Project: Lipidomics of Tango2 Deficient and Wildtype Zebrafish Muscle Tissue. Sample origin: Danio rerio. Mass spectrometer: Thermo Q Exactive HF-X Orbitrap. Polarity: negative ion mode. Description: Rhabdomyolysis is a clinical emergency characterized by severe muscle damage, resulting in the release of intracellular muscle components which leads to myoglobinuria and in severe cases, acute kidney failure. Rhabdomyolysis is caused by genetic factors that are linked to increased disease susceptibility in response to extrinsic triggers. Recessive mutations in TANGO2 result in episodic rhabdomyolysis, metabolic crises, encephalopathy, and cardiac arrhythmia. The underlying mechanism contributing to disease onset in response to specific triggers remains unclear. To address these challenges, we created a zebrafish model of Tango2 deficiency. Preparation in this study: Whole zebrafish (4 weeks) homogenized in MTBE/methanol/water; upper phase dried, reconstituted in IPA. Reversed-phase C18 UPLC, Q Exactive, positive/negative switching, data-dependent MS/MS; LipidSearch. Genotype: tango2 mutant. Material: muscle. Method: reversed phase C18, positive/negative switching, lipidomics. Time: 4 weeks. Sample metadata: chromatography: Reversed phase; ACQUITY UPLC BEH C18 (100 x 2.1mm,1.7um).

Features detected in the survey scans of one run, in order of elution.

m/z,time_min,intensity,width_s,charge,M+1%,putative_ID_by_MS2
836.5484,9.14,2.7e7,8,1,52,PC 37:6; C45H78NO8P [M+HCOO]-
776.5261,9.14,1.3e7,9,1,48,C44H76NO8P [M-H]-
854.4994,9.14,2.4e6,9,1,63,
762.5093,9.17,7.7e6,9,1,53,PE 38:6; C43H74NO8P [M-H]-
876.5783,9.19,1.1e7,8,1,50,
736.4929,9.19,7.0e6,10,-,-,PE 36:5; C41H72NO8P [M-H]-
816.5581,9.19,4.6e6,8,1,53,
710.4788,9.19,4.3e6,8,1,56,PE 34:4; C39H70NO8P [M-H]-
1592.0781,9.19,2.3e6,16,1,104,
868.5751,9.19,2.3e6,9,1,52,
857.5212,9.21,2.0e7,9,1,49,
858.5691,9.21,4.6e6,9,1,56,
918.5903,9.23,1.5e7,8,1,54,
862.5461,9.23,9.8e6,5,1,60,
883.5368,9.25,4.8e7,10,1,52,PI 38:5; C47H81O13P [M-H]-
1604.0943,9.25,1.0e7,6,1,101,
834.5686,9.25,8.6e6,16,1,59,
808.5524,9.25,7.8e6,10,1,50,
774.5436,9.25,3.7e6,7,1,66,
841.5365,9.25,2.3e6,10,1,49,
824.5476,9.27,2.1e8,9,1,50,PC 36:5; C44H78NO8P [M+HCOO]-
764.5259,9.27,9.6e7,9,1,47,
836.5255,9.27,2.7e7,8,1,56,PE 44:11; C49H76NO8P [M-H]-
1630.1101,9.27,8.5e6,8,1,116,
748.5306,9.27,3.5e6,9,1,42,
850.5632,9.30,1.1e8,10,1,53,PC 38:6; C46H80NO8P [M+HCOO]-
790.5422,9.30,4.6e7,10,1,47,
1656.1265,9.30,2.6e6,10,1,103,
812.5244,9.32,2.9e7,9,1,49,PE 42:9; C47H76NO8P [M-H]-
930.5892,9.32,7.3e6,8,1,62,
729.6174,9.32,4.3e6,12,1,49,
870.5689,9.32,2.8e6,7,1,51,
1580.0914,9.32,2.6e6,16,1,83,
718.4839,9.34,2.2e6,8,-,-,
838.5365,9.36,6.1e6,14,-,-,PE 44:10; C49H78NO8P [M-H]-
833.5202,9.36,4.2e6,13,-,-,PI 34:2; C43H79O13P [M-H]-
894.5906,9.38,9.8e6,7,1,59,
748.4945,9.38,6.6e6,8,1,45,PE 37:6; C42H72NO8P [M-H]-
744.4995,9.38,4.5e6,6,-,-,
800.5474,9.41,2.2e8,9,1,45,C42H78NO8P [M+HCOO]-
740.5259,9.41,1.1e8,8,1,46,
1556.0939,9.41,1.2e7,8,1,92,
705.5574,9.41,6.6e6,9,1,42,
765.5783,9.41,5.7e6,8,-,-,
895.5388,9.41,5.2e6,9,1,52,PI 39:6; C48H81O13P [M-H]-
218.9005,9.41,2.8e6,26,-,-,
826.5631,9.43,2.1e8,10,1,50,
766.5415,9.43,9.4e7,12,1,47,C43H78NO8P [M-H]-
1582.1094,9.43,1.9e7,8,1,104,
859.5369,9.43,1.2e7,9,1,42,PI 36:3; C45H81O13P [M-H]-
673.5305,9.43,3.5e6,8,1,46,
733.5528,9.43,3.0e6,8,1,37,
702.5105,9.43,2.5e6,12,1,50,
1608.1236,9.45,9.1e6,12,1,102,
774.5082,9.45,5.2e6,10,1,55,PE 39:7; C44H74NO8P [M-H]-
830.5362,9.45,3.6e6,9,1,58,
813.5512,9.45,2.3e6,5,-,-,
1518.0585,9.47,6.0e6,8,1,104,
952.6101,9.47,3.7e6,8,1,53,
902.5936,9.47,3.0e6,10,1,45,
784.5515,9.47,2.2e6,9,1,49,
1492.0430,9.47,2.2e6,10,1,82,
736.4945,9.49,6.6e7,8,1,46,PE 36:5; C41H72NO8P [M-H]-
1544.0731,9.49,6.0e6,18,-,-,
745.5055,9.49,2.8e6,14,-,-,
762.5095,9.51,7.8e7,9,1,45,PE 38:6; C43H74NO8P [M-H]-
883.5367,9.51,5.4e7,8,1,54,
1542.0582,9.51,2.6e6,6,1,111,
1568.0746,9.53,5.1e6,6,1,116,
842.5344,9.53,3.6e6,13,-,-,
732.5657,9.53,3.0e6,8,-,-,
944.6053,9.56,3.2e7,8,1,57,
838.5655,9.56,2.5e7,8,1,53,C46H81NO10P-
778.5413,9.56,1.2e7,9,1,40,
884.5842,9.56,9.8e6,8,1,52,
866.5941,9.56,5.3e6,8,1,65,
747.4986,9.56,2.8e6,6,-,-,
549.5267,9.56,2.6e6,10,1,33,
788.5476,9.58,9.9e6,6,1,45,
1644.1236,9.58,3.3e6,8,1,85,
1750.1639,9.58,2.4e6,6,1,108,
850.5632,9.60,4.5e8,9,1,52,
790.5418,9.60,2.0e8,9,1,50,
728.5259,9.60,7.0e6,12,1,41,C40H76NO8P [M-H]-
1633.1279,9.60,5.2e6,13,1,79,
1594.0978,9.60,3.8e6,12,1,86,
763.5618,9.60,2.6e6,6,1,57,
327.2330,9.60,2.3e6,10,-,-,
876.5786,9.62,1.4e8,10,1,54,C48H82NO8P [M+HCOO]-
816.5578,9.62,5.5e7,11,1,53,
834.5684,9.62,4.0e7,8,1,46,
1656.1273,9.62,3.2e7,6,1,106,
1682.1426,9.62,1.8e7,8,1,98,
774.5472,9.62,1.6e7,8,1,54,C45H78NO7P [M-H]-
1640.1304,9.62,5.3e6,8,1,102,
1620.1246,9.62,3.4e6,9,1,103,
1708.1566,9.62,3.0e6,9,1,102,
703.5420,9.62,2.2e6,9,-,-,
806.5371,9.64,9.8e6,9,1,57,
770.5149,9.64,8.4e6,10,-,-,
1545.0774,9.64,5.1e6,8,-,-,
840.5325,9.64,4.9e6,10,1,56,
918.5508,9.64,2.9e6,10,1,55,
738.5103,9.66,1.6e8,6,1,46,PE 36:4; C41H74NO8P [M-H]-
712.4944,9.66,7.4e7,5,1,44,
828.5659,9.66,3.7e7,9,1,38,
859.5366,9.66,2.0e7,6,1,49,PI 36:3; C45H81O13P [M-H]-
732.4999,9.66,1.7e7,5,1,61,
724.4946,9.66,9.7e6,5,1,44,PE 35:4; C40H72NO8P [M-H]-
720.4988,9.66,5.4e6,6,1,40,
886.5542,9.66,4.5e6,6,-,-,
795.5215,9.66,4.1e6,5,1,81,
218.8960,9.66,3.8e6,5,-,-,
694.4835,9.66,3.7e6,6,-,-,
719.5862,9.66,3.4e6,5,-,-,
563.2291,9.66,2.7e6,5,-,-,
786.5099,9.66,2.5e6,9,-,-,
580.5403,9.66,2.3e6,7,-,-,
771.5203,9.68,4.7e7,6,1,52,PG 36:3; C42H77O10P [M-H]-
864.5565,9.68,4.4e7,6,1,55,
871.5365,9.68,4.3e7,6,1,50,PI 37:4; C46H81O13P [M-H]-
750.5079,9.68,8.6e6,9,1,50,PE 37:5; C42H74NO8P [M-H]-
265.1484,9.68,6.2e6,6,-,-,
797.5344,9.68,5.9e6,5,1,46,PG 38:4; C44H79O10P [M-H]-
897.5514,9.68,4.9e6,7,1,54,
869.5569,9.68,3.5e6,6,-,-,
579.5373,9.68,3.5e6,9,-,-,
746.5147,9.68,2.9e6,9,-,-,
832.5149,9.68,2.9e6,23,-,-,
847.5365,9.68,2.5e6,7,1,64,
531.2393,9.68,2.4e6,5,-,-,
740.5489,9.70,3.3e8,6,1,43,
814.5654,9.70,3.2e7,9,1,48,
754.5415,9.70,1.6e7,9,1,55,C42H78NO8P [M-H]-
739.5438,9.70,1.4e7,6,-,-,
546.1908,9.70,4.0e6,5,1,34,
806.4995,9.70,2.8e6,13,1,59,
746.6097,9.70,2.5e6,6,-,-,
735.5833,9.70,2.5e6,7,1,52,
902.5946,9.72,1.2e7,8,1,53,C50H84NO8P [M+HCOO]-
856.5516,9.72,1.2e7,10,1,58,
822.5687,9.72,5.1e6,8,1,59,
842.5747,9.72,4.9e6,6,1,67,
779.5932,9.72,3.3e6,8,1,62,
231.9318,9.72,2.9e6,10,-,-,
840.4749,9.72,2.7e6,5,1,53,
882.5899,9.74,6.9e6,8,1,55,
832.5529,9.79,3.9e6,8,1,56,
840.5768,9.79,3.7e6,14,1,51,
750.5350,9.81,3.1e7,6,1,42,
690.5098,9.81,1.9e7,6,1,41,
810.5678,9.81,1.9e7,9,1,47,
920.6056,9.81,1.0e7,6,1,59,
830.4984,9.81,3.3e6,10,1,44,
218.8991,9.81,2.8e6,15,-,-,
860.5828,9.81,2.6e6,8,1,58,
949.4426,9.81,2.3e6,8,1,60,
762.5100,9.83,3.4e8,8,1,51,PE 38:6; C43H74NO8P [M-H]-
909.5523,9.83,4.7e7,8,1,54,PI 40:6; C49H83O13P [M-H]-
1552.0422,9.83,1.1e7,8,1,93,
1494.0562,9.83,8.1e6,6,1,97,
1526.0260,9.83,7.3e6,6,1,98,
1468.0389,9.83,4.1e6,6,1,102,
1578.0577,9.83,3.0e6,8,1,99,
327.2335,9.83,2.4e6,10,-,-,
788.5256,9.85,2.2e8,10,1,52,PE 40:7; C45H76NO8P [M-H]-
1570.0877,9.85,1.3e7,6,1,83,
1544.0717,9.85,8.2e6,8,1,103,
1582.0909,9.85,4.9e6,8,1,90,
1532.0774,9.85,3.2e6,9,1,95,
826.5630,9.87,1.2e8,8,1,54,
766.5417,9.87,5.3e7,8,1,46,
1027.8689,9.87,7.5e6,14,1,75,
1596.1085,9.87,7.4e6,8,1,95,
1520.0722,9.87,6.7e6,8,1,100,
1608.1134,9.87,6.3e6,8,1,91,
1465.0779,9.87,5.3e6,6,1,100,
1558.1017,9.87,4.8e6,9,1,85,
1646.1429,9.87,3.5e6,6,1,83,
1007.8999,9.87,3.2e6,11,1,53,
852.5785,9.89,9.0e7,8,1,51,
864.5786,9.89,8.3e7,8,1,55,
776.5474,9.89,7.3e7,11,1,44,
792.5576,9.89,3.7e7,8,1,49,
805.5614,9.89,1.8e7,9,1,32,
1491.0942,9.89,4.5e6,8,1,110,
1634.1391,9.89,3.4e6,8,1,93,
1529.1396,9.89,3.2e6,5,1,89,
687.5465,9.91,1.2e8,8,1,41,
747.5681,9.91,9.5e7,8,1,44,
716.5257,9.91,3.6e7,11,1,44,
878.5938,9.91,1.4e7,10,1,53,
818.5738,9.91,5.9e6,10,1,50,
1555.1510,9.91,3.6e6,5,1,62,
1450.1409,9.91,3.2e6,5,1,74,
870.5888,9.91,3.0e6,9,1,52,
1568.1485,9.91,2.8e6,5,1,54,
1479.1191,9.91,2.7e6,6,1,102,
720.4995,9.93,5.0e7,6,1,48,
722.6188,9.93,3.7e7,8,1,45,
750.5089,9.93,2.3e7,6,1,46,PE 37:5; C42H74NO8P [M-H]-
746.5154,9.93,2.3e7,9,1,48,
840.5550,9.93,9.1e6,6,1,45,
726.5108,9.93,5.3e6,7,1,44,
714.5548,9.93,5.1e6,6,1,46,
760.5547,9.93,2.9e6,7,1,35,
1017.8401,9.93,2.4e6,13,1,78,
1423.0691,9.93,2.3e6,4,-,-,
782.6403,9.95,3.7e7,6,1,45,
814.5403,9.95,1.8e7,6,1,56,PE 42:8; C47H78NO8P [M-H]-
786.5690,9.95,3.6e6,13,1,46,
1505.1333,9.95,2.5e6,8,1,92,
896.6050,9.98,2.2e7,7,1,50,
834.5684,9.98,8.6e6,7,1,44,
774.5461,9.98,3.8e6,7,1,56,C45H78NO7P [M-H]-
1534.1004,10.00,4.2e6,13,1,100,
890.5934,10.00,3.3e6,10,1,56,
794.5329,10.00,2.5e6,9,1,38,
832.5529,10.02,4.0e6,10,-,-,
870.5492,10.02,2.8e6,8,1,52,
802.5629,10.04,4.3e8,8,1,47,
742.5415,10.04,2.0e8,8,1,47,
1560.1248,10.04,3.3e7,6,1,97,
1586.1409,10.04,2.8e7,6,1,100,
1622.1431,10.04,5.9e6,6,1,108,
279.2335,10.04,3.3e6,8,-,-,
819.5492,10.04,3.0e6,6,1,62,
1648.1588,10.04,2.8e6,11,1,97,
828.5787,10.06,2.3e8,9,1,49,
768.5571,10.06,1.1e8,8,1,47,C43H80NO8P [M-H]-
1612.1558,10.06,8.1e6,8,1,115,
1643.1166,10.06,4.6e6,5,1,103,
885.5524,10.08,1.5e8,8,1,52,
1522.0896,10.08,1.1e7,8,1,95,
911.5677,10.08,6.0e6,9,1,48,
1496.0740,10.08,5.4e6,8,1,100,
1669.1321,10.08,3.0e6,6,1,106,
1594.1478,10.08,2.5e6,8,1,81,
738.5103,10.10,7.8e7,8,1,46,PE 36:4; C41H74NO8P [M-H]-
1548.1063,10.10,7.7e6,8,1,95,
1620.1615,10.10,2.6e6,6,1,108,
782.5350,10.10,2.4e6,9,1,54,
764.5236,10.12,1.0e8,9,1,49,
836.5833,10.12,6.0e7,6,1,52,
776.5612,10.12,2.4e7,6,1,46,
862.6004,10.12,7.6e6,8,1,50,
688.4943,10.12,4.9e6,10,1,38,
840.5797,10.14,2.0e7,7,1,49,C46H83NO10P-
780.5574,10.14,8.3e6,9,1,46,
946.6209,10.14,6.4e6,6,1,61,
1572.1072,10.14,4.4e6,7,1,106,
904.6116,10.14,2.9e6,9,-,-,
1585.1139,10.14,2.7e6,12,-,-,
698.5597,10.16,1.2e7,6,1,38,
744.5687,10.16,6.9e6,5,1,49,
867.5978,10.16,4.1e6,7,1,57,
1636.1571,10.16,3.7e6,11,1,88,
1598.1298,10.16,3.1e6,10,-,-,
1611.1410,10.16,2.8e6,27,-,-,
922.6218,10.16,2.5e6,7,-,-,
852.5788,10.18,1.4e8,9,1,53,
792.5572,10.18,5.9e7,9,1,50,
701.5622,10.18,1.4e7,9,1,39,
761.5840,10.18,1.3e7,7,1,38,
1660.1585,10.18,3.9e6,6,1,88,
878.5943,10.20,3.4e7,10,1,57,
734.5140,10.20,1.4e7,7,1,41,
808.5523,10.20,1.2e7,7,1,48,
1554.0915,10.20,5.0e6,6,1,117,
1580.1094,10.20,2.8e6,6,1,139,
752.5694,10.20,2.7e6,7,-,-,
725.5626,10.22,2.0e7,7,1,48,
785.5841,10.22,1.8e7,7,1,55,C43H82N2O8P-
861.5522,10.22,1.4e7,9,1,41,
728.5710,10.22,2.9e6,6,1,49,
746.5156,10.24,2.0e8,7,1,55,
772.5312,10.24,8.1e7,7,1,63,C45H76NO7P [M-H]-
689.5624,10.24,1.3e7,7,1,41,
749.5837,10.24,1.2e7,7,1,45,SM 34:0;O2; C39H81N2O6P [M+HCOO]-
554.5169,10.24,6.8e6,7,1,41,
1530.0929,10.24,4.9e6,7,1,105,
1466.0638,10.24,3.4e6,6,1,82,
1496.0653,10.24,2.8e6,6,1,82,
327.2334,10.24,2.5e6,9,-,-,
600.5232,10.24,2.3e6,7,-,-,
848.5849,10.24,2.2e6,7,-,-,
776.5249,10.27,1.0e8,7,1,47,PE 39:6; C44H76NO8P [M-H]-
764.5499,10.27,5.4e7,5,1,45,
714.5103,10.27,4.3e7,7,1,42,C39H74NO8P [M-H]-
797.6070,10.27,3.8e7,7,1,44,
704.5258,10.27,3.2e7,7,1,45,C38H76NO8P [M-H]-
737.5857,10.27,1.8e7,7,1,43,
1492.0773,10.27,4.4e6,6,1,87,
1518.0913,10.27,3.2e6,6,1,96,
575.5402,10.29,6.5e7,8,1,39,
740.5259,10.29,6.4e7,9,1,47,PE 36:3; C41H76NO8P [M-H]-
529.5344,10.29,6.2e7,8,1,34,
565.5113,10.29,1.0e7,9,1,42,
574.5341,10.29,4.6e6,8,-,-,
1574.1262,10.29,4.2e6,20,-,-,
528.5282,10.29,3.6e6,8,-,-,
266.2495,10.29,2.8e6,6,-,-,
218.8915,10.29,2.6e6,6,-,-,
1460.0755,10.29,2.5e6,6,1,97,
1525.1195,10.29,2.4e6,9,1,51,
790.5646,10.31,8.5e7,9,1,46,
730.5418,10.31,4.2e7,9,1,45,
1486.0891,10.31,3.4e6,8,1,83,
816.5795,10.33,6.9e7,15,1,49,PC 35:2; C43H82NO8P [M+HCOO]-
756.5573,10.33,3.3e7,15,1,45,C42H80NO8P [M-H]-
1536.1097,10.33,5.8e6,10,1,106,
834.5699,10.33,4.9e6,8,1,50,C47H81NO9P-
1563.1366,10.33,2.9e6,9,-,-,
775.5468,10.35,6.8e6,14,-,-,
1510.0931,10.35,5.5e6,8,1,98,
764.5254,10.37,2.4e8,7,1,48,PE 38:5; C43H76NO8P [M-H]-
834.5317,10.37,2.3e7,27,-,-,
858.5917,10.37,6.3e6,6,1,53,
1530.0561,10.37,4.6e6,5,1,94,
832.5143,10.37,4.3e6,7,1,52,
824.5841,10.37,3.4e6,9,1,51,
812.5837,10.39,1.6e7,7,1,47,
887.5676,10.39,9.2e6,9,1,50,PI 38:3; C47H85O13P [M-H]-
850.6006,10.39,9.1e6,7,1,48,
838.5994,10.39,8.9e6,7,1,48,
884.6059,10.39,7.8e6,7,1,60,
752.5626,10.39,6.4e6,7,1,37,
911.5682,10.39,5.7e6,6,1,59,
791.5416,10.41,2.7e7,7,-,-,
904.6101,10.41,1.5e7,7,1,55,
1598.1202,10.41,7.9e6,6,1,99,
552.5014,10.41,2.6e6,7,1,46,
878.5944,10.43,2.4e8,6,1,54,
818.5736,10.43,9.5e7,6,1,56,
767.5422,10.43,8.6e6,14,-,-,
842.5950,10.43,8.2e6,15,1,48,
1712.1896,10.43,7.9e6,6,1,113,
1624.1391,10.43,5.8e6,6,1,100,
868.5611,10.43,3.2e6,6,1,68,
866.5944,10.45,1.4e7,13,1,51,
795.5771,10.45,4.3e6,9,-,-,
782.5729,10.45,3.9e6,18,1,58,
1650.1741,10.45,3.9e6,6,1,133,
1575.1340,10.45,3.5e6,17,-,-,
591.5742,10.45,3.2e6,9,1,48,
895.5844,10.45,2.9e6,6,1,40,
1543.1507,10.47,5.2e6,6,1,88,
899.5684,10.47,3.8e6,9,1,62,PI 39:4; C48H85O13P [M-H]-
1594.1258,10.47,3.4e6,6,1,96,
709.5541,10.49,8.9e7,8,1,41,
760.5311,10.49,7.5e7,8,1,53,C44H76NO7P [M-H]-
740.5260,10.49,6.4e7,8,1,47,C41H76NO8P [M-H]-
708.5479,10.49,5.7e6,8,-,-,
722.5154,10.52,5.0e7,6,1,49,
748.5311,10.52,4.4e7,9,1,49,
752.5259,10.52,4.3e7,8,1,44,PE 37:4; C42H76NO8P [M-H]-
835.5352,10.52,1.2e7,29,-,-,
702.5110,10.52,6.6e6,8,1,46,
568.5327,10.52,6.1e6,6,1,35,
906.6236,10.52,5.9e6,11,1,65,PC 42:6; C50H88NO8P [M+HCOO]-
846.6037,10.52,3.0e6,6,1,40,
747.4998,10.52,2.6e6,15,-,-,
728.5267,10.54,1.1e7,8,1,45,PE 35:2; C40H76NO8P [M-H]-
728.5633,10.54,3.1e6,6,-,-,
788.5845,10.56,6.5e6,6,1,43,
872.6055,10.58,2.4e7,6,1,52,
812.5834,10.58,1.0e7,6,1,52,
796.5517,10.58,5.6e6,8,1,45,
770.5360,10.58,4.4e6,8,1,49,
776.5613,10.58,2.5e6,11,1,53,
898.6209,10.60,3.1e7,6,1,51,
816.5562,10.60,1.6e7,6,1,53,
838.5995,10.60,1.6e7,9,1,60,
1644.1667,10.60,2.3e6,5,1,117,
858.5302,10.62,5.1e6,8,1,52,
790.5417,10.64,6.0e8,8,1,50,
1524.1046,10.64,3.2e7,6,1,103,
1582.0869,10.64,1.5e7,6,1,100,
1520.1096,10.64,3.7e6,9,1,73,
1600.1418,10.64,3.2e6,6,1,91,
327.2332,10.64,2.5e6,8,-,-,
790.1410,10.64,2.4e6,5,-,-,
701.5130,10.64,2.3e6,8,-,-,
778.5634,10.66,2.3e8,8,1,46,
718.5413,10.66,1.1e8,8,1,45,
1550.1204,10.66,7.1e7,8,1,93,
1512.1258,10.66,8.7e6,8,1,99,
1576.1361,10.66,8.6e6,9,1,113,
218.8953,10.66,4.3e6,5,-,-,
255.2333,10.66,3.7e6,10,-,-,
1538.1415,10.68,5.1e7,6,1,94,
854.5941,10.68,3.3e7,9,1,52,
794.5746,10.68,1.3e7,6,1,47,C45H81NO8P-
1614.1733,10.68,7.0e6,6,1,102,
745.5074,10.68,4.4e6,9,-,-,
698.5139,10.68,3.3e6,8,-,-,
480.3106,10.68,3.0e6,10,-,-,
804.5784,10.71,7.6e8,9,1,49,PC 34:1; C42H82NO8P [M+HCOO]-
744.5571,10.71,3.6e8,9,1,45,
1564.1567,10.71,9.6e7,6,1,92,
